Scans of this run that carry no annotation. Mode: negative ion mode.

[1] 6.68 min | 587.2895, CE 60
[
61.987 [922]
236.882 [803]
410.274 [999]
464.747 [891]
544.119 [854]
]

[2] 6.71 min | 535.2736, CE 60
[
54.968 [69]
61.987 [120]
69.096 [75]
79.956 [999]
83.049 [157]
95.951 [356]
96.959 [697]
112.933 [100]
415.974 [99]
453.162 [83]
]

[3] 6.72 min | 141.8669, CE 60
[
51.514 [764]
52.304 [922]
68.600 [748]
89.268 [869]
90.469 [999]
97.248 [894]
110.991 [975]
137.351 [977]
]

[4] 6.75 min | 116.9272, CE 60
[
99.924 [999]
100.924 [88]
116.927 [127]
]

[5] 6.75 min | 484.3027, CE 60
[
61.987 [999]
78.957 [108]
]

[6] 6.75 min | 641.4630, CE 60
[
61.987 [999]
92.941 [543]
105.923 [500]
290.930 [554]
375.775 [633]
484.110 [598]
564.399 [610]
]

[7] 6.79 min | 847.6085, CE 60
[
85.343 [148]
92.338 [329]
92.345 [999]
165.283 [156]
180.300 [182]
196.487 [153]
197.657 [157]
255.652 [178]
275.730 [171]
317.941 [170]
]

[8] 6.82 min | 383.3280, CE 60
[
53.981 [769]
108.928 [930]
174.198 [883]
274.848 [999]
]

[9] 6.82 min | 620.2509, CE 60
[
79.956 [999]
83.014 [173]
83.049 [231]
95.951 [249]
96.959 [223]
125.872 [275]
127.869 [171]
159.859 [187]
246.849 [180]
510.717 [228]
]

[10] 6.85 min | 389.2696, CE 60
[
57.033 [571]
68.965 [412]
69.033 [655]
79.956 [531]
89.999 [441]
345.299 [465]
373.750 [522]
389.269 [999]
]

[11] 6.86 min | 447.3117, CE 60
[
59.023 [910]
73.924 [999]
304.134 [915]
419.264 [976]
]

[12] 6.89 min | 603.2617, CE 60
[
79.956 [942]
146.994 [998]
200.065 [804]
261.130 [859]
307.779 [779]
310.706 [980]
487.154 [999]
]

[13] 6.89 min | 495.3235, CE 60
[
64.901 [126]
79.956 [124]
96.959 [999]
153.814 [121]
202.190 [139]
239.259 [130]
405.130 [139]
]

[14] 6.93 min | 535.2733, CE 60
[
79.956 [999]
80.964 [36]
83.049 [255]
95.951 [393]
96.959 [378]
163.006 [99]
535.273 [45]
]

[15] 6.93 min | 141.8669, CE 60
[
52.460 [346]
81.180 [405]
92.342 [560]
112.032 [377]
131.571 [374]
141.868 [999]
]

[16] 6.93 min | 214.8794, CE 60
[
61.987 [520]
122.893 [999]
144.008 [107]
]

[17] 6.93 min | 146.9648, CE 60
[
61.987 [999]
87.924 [43]
]

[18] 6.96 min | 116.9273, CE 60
[
92.340 [33]
99.924 [999]
100.924 [107]
116.927 [138]
]

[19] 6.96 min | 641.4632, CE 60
[
60.092 [719]
190.073 [995]
346.171 [868]
364.392 [963]
459.347 [999]
478.026 [891]
]

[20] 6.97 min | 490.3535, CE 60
[
56.886 [179]
59.273 [168]
61.987 [999]
70.376 [204]
75.599 [170]
92.340 [393]
92.345 [431]
116.070 [755]
137.760 [200]
441.184 [216]
]

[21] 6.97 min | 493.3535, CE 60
[
57.916 [678]
80.964 [999]
97.904 [787]
210.982 [774]
265.898 [749]
]

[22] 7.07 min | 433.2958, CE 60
[
55.922 [624]
109.100 [776]
223.135 [840]
433.293 [999]
]

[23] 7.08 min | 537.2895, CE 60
[
52.924 [53]
79.956 [299]
83.049 [66]
96.959 [999]
125.968 [62]
167.084 [82]
252.998 [60]
329.264 [71]
466.846 [70]
517.455 [72]
]

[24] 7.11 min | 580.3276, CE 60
[
61.981 [51]
61.987 [119]
116.049 [999]
131.036 [219]
144.044 [749]
146.060 [258]
197.894 [64]
243.240 [58]
]

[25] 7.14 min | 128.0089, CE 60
[
52.819 [354]
59.947 [332]
69.686 [399]
79.411 [374]
83.323 [385]
83.603 [438]
92.340 [597]
92.345 [999]
]

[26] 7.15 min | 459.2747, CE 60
[
54.976 [532]
111.840 [422]
188.822 [527]
201.967 [493]
220.854 [510]
329.847 [456]
391.286 [999]
]

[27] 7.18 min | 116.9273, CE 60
[
99.924 [999]
100.924 [96]
116.927 [146]
]

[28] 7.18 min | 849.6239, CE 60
[
69.033 [323]
83.049 [406]
282.337 [221]
287.799 [243]
391.287 [476]
457.333 [999]
823.265 [265]
826.806 [244]
]

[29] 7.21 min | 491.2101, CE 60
[
61.987 [88]
79.956 [88]
99.924 [999]
100.925 [38]
100.932 [161]
115.919 [361]
116.927 [996]
]

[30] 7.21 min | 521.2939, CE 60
[
79.956 [862]
95.951 [114]
96.959 [999]
151.006 [199]
491.244 [70]
521.295 [49]
]

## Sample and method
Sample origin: Rattus norvegicus
MS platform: Thermo Q Exactive Orbitrap
Time: 2 weeks
Material: feces
Health: CCl4-induced liver fibrosis
Dose: 0.07875 g/kg body weight
Treatment: Rhododendron molle extract
Run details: sample source: RM
Data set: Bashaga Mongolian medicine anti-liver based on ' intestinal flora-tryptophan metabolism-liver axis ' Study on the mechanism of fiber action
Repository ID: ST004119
